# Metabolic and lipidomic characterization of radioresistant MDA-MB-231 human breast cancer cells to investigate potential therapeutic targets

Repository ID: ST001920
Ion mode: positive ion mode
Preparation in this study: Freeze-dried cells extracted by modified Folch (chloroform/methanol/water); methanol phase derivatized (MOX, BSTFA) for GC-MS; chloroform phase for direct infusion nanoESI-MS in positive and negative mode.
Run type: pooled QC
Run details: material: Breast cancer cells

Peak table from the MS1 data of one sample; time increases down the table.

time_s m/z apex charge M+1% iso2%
3 631.2 1.9e4 - - -
3 702.6 1.9e4 - - -
3 599.8 1.9e4 - - -
3 1020.4 1.8e4 - - -
3 521.7 1.8e4 - - -
3 814.5 2.9e4 - - -
3 811.3 2.8e4 - - -
3 1042.2 2.4e4 - - -
3 732.0 2.4e4 - - -
3 792.5 2.3e4 - - -
3 791.4 2.1e4 - - -
3 770.5 1.9e4 - - -
3 975.4 1.9e4 - - -
3 777.1 1.8e4 - - -
3 1009.8 3.1e4 - - -
3 894.9 2.9e4 - - -
3 612.3 2.7e4 - - -
3 504.5 2.3e4 - - -
3 624.5 2.2e4 - - -
3 641.5 2.1e4 - - -
3 1008.2 2.1e4 - - -
3 670.0 1.9e4 - - -
3 523.2 1.8e4 - - -
3 844.5 1.8e4 - - -
3 1046.5 1.8e4 - - -
3 759.8 3.7e4 - - -
3 592.4 3.1e4 - - -
3 626.7 2.5e4 - - -
3 705.5 2.3e4 - - -
3 683.9 2.3e4 - - -
3 1015.1 2.3e4 - - -
3 777.9 1.9e4 - - -
3 1027.8 1.8e4 - - -
3 960.2 1.7e4 - - -
3 746.6 3.7e4 - - -
3 752.5 2.5e4 - - -
3 627.5 2.3e4 - - -
3 1070.9 2.3e4 1 68 -
3 1032.9 2.2e4 - - -
3 757.8 2.2e4 - - -
3 641.1 2.2e4 - - -
3 835.2 2.0e4 1 77 -
3 794.6 2.0e4 - - -
3 565.2 1.8e4 - - -
4 614.9 2.8e4 - - -
4 825.2 2.6e4 - - -
4 565.0 2.1e4 - - -
4 987.3 1.9e4 - - -
4 755.6 1.8e4 - - -
4 609.9 3.4e4 - - -
4 610.1 3.3e4 - - -
4 792.5 2.6e4 - - -
4 1033.2 2.2e4 - - -
4 797.0 2.0e4 - - -
4 836.7 1.9e4 - - -
4 748.6 1.8e4 - - -
4 833.1 2.5e4 - - -
4 704.5 2.3e4 - - -
4 1057.5 2.0e4 - - -
4 707.5 1.9e4 - - -
4 744.5 2.4e4 - - -
4 1054.6 2.2e4 - - -
4 617.0 2.0e4 - - -
4 808.1 1.8e4 - - -
4 1008.9 3.4e4 - - -
4 612.8 2.4e4 - - -
4 480.6 2.4e4 - - -
4 835.4 2.2e4 - - -
4 607.0 2.1e4 - - -
4 592.1 1.9e4 - - -
4 688.3 1.7e4 - - -
4 985.5 3.3e4 1 66 -
4 782.9 2.4e4 - - -
4 812.5 2.3e4 - - -
4 613.1 2.3e4 - - -
4 822.6 2.1e4 - - -
4 680.1 2.1e4 - - -
4 780.5 2.1e4 - - -
4 628.2 1.9e4 - - -
4 719.2 1.9e4 - - -
4 591.6 1.8e4 - - -
4 643.2 1.7e4 - - -
4 1130.3 1.7e4 - - -
4 984.5 1.7e4 - - -
4 814.8 3.5e4 - - -
4 816.5 2.9e4 - - -
4 806.5 2.3e4 - - -
4 724.3 2.0e4 - - -
4 625.7 1.9e4 - - -
4 1043.5 1.8e4 - - -
4 523.5 1.8e4 - - -
4 1014.2 3.6e4 - - -
4 774.5 3.0e4 - - -
4 564.2 2.6e4 - - -
4 1091.9 1.9e4 - - -
4 823.7 1.9e4 - - -
4 550.8 1.8e4 - - -
4 945.5 1.8e4 - - -
5 508.7 3.7e4 - - -
5 814.9 3.5e4 - - -
5 718.5 2.8e4 - - -
5 795.6 2.3e4 - - -
5 810.9 2.1e4 - - -
5 747.3 1.8e4 - - -
5 839.0 1.7e4 - - -
5 733.7 3.4e4 - - -
5 1041.8 2.4e4 - - -
5 1069.2 2.1e4 - - -
5 611.8 2.0e4 - - -
5 1038.6 1.9e4 - - -
5 590.8 1.9e4 - - -
5 776.6 1.9e4 - - -
5 921.2 1.8e4 1 86 -
5 1007.4 1.8e4 - - -
5 806.3 2.9e4 - - -
5 1039.6 2.3e4 1 82 -
5 748.4 2.3e4 - - -
5 828.2 2.1e4 - - -
5 678.5 2.1e4 - - -
5 1033.5 2.1e4 - - -
5 832.0 2.0e4 - - -
5 1068.7 1.8e4 - - -
5 1045.2 1.8e4 - - -
5 1040.0 1.8e4 - - -
5 1037.0 3.1e4 - - -
5 1036.2 3.1e4 1 84 -
5 718.5 3.0e4 - - -
5 703.8 2.7e4 - - -
5 762.4 2.6e4 - - -
5 769.3 2.2e4 - - -
5 827.8 1.8e4 - - -
5 687.5 1.8e4 - - -
5 746.5 3.7e4 - - -
5 782.6 3.1e4 - - -
5 987.3 2.9e4 - - -
5 783.8 2.8e4 - - -
5 798.8 2.7e4 - - -
5 685.0 2.5e4 - - -
5 580.0 2.2e4 - - -
5 1058.2 2.1e4 - - -
5 731.5 1.7e4 - - -
5 1169.1 1.7e4 - - -
5 1035.4 2.7e4 - - -
5 718.8 2.6e4 - - -
5 522.4 2.3e4 - - -
5 808.1 2.1e4 - - -
5 831.3 2.0e4 - - -
5 627.7 1.9e4 - - -
5 797.6 1.9e4 - - -
5 785.3 3.3e4 - - -
5 850.4 1.8e4 - - -
5 592.9 3.5e4 - - -
5 720.8 3.2e4 - - -
5 799.8 3.2e4 - - -
5 1044.1 2.3e4 - - -
5 624.1 2.1e4 - - -
5 1071.7 2.1e4 1 95 -
5 836.4 2.1e4 - - -
5 522.9 1.9e4 - - -
5 632.2 1.9e4 - - -
5 598.2 1.9e4 - - -
5 639.1 1.9e4 - - -
5 1058.5 1.8e4 1 79 -
5 606.2 1.8e4 - - -
5 600.4 1.8e4 - - -
6 759.7 3.1e4 - - -
6 592.9 3.1e4 - - -
6 808.9 3.1e4 - - -
6 834.0 2.8e4 - - -
6 747.6 2.3e4 - - -
6 639.6 2.1e4 - - -
6 829.3 2.1e4 - - -
6 1088.6 2.1e4 1 60 -
6 811.8 1.9e4 - - -
6 407.6 1.9e4 - - -
6 1025.7 1.8e4 - - -
6 766.4 2.5e4 - - -
6 1071.3 2.5e4 1 102 -
6 596.4 2.3e4 - - -
6 812.7 2.0e4 - - -
6 777.1 2.0e4 - - -
6 686.0 1.9e4 - - -
6 1086.2 1.8e4 - - -
6 841.0 1.8e4 - - -
6 837.2 1.8e4 - - -
6 768.3 3.2e4 - - -
6 687.0 2.4e4 - - -
6 614.2 2.0e4 - - -
6 643.3 1.9e4 - - -
6 1040.7 1.7e4 - - -
6 1068.2 1.7e4 1 83 -
6 768.4 2.9e4 - - -
6 594.1 2.6e4 - - -
6 601.2 2.4e4 - - -
6 944.0 2.0e4 - - -
6 906.9 1.7e4 - - -
6 831.3 2.5e4 - - -
6 1168.7 2.3e4 - - -
6 809.5 2.3e4 - - -
6 825.9 2.3e4 - - -
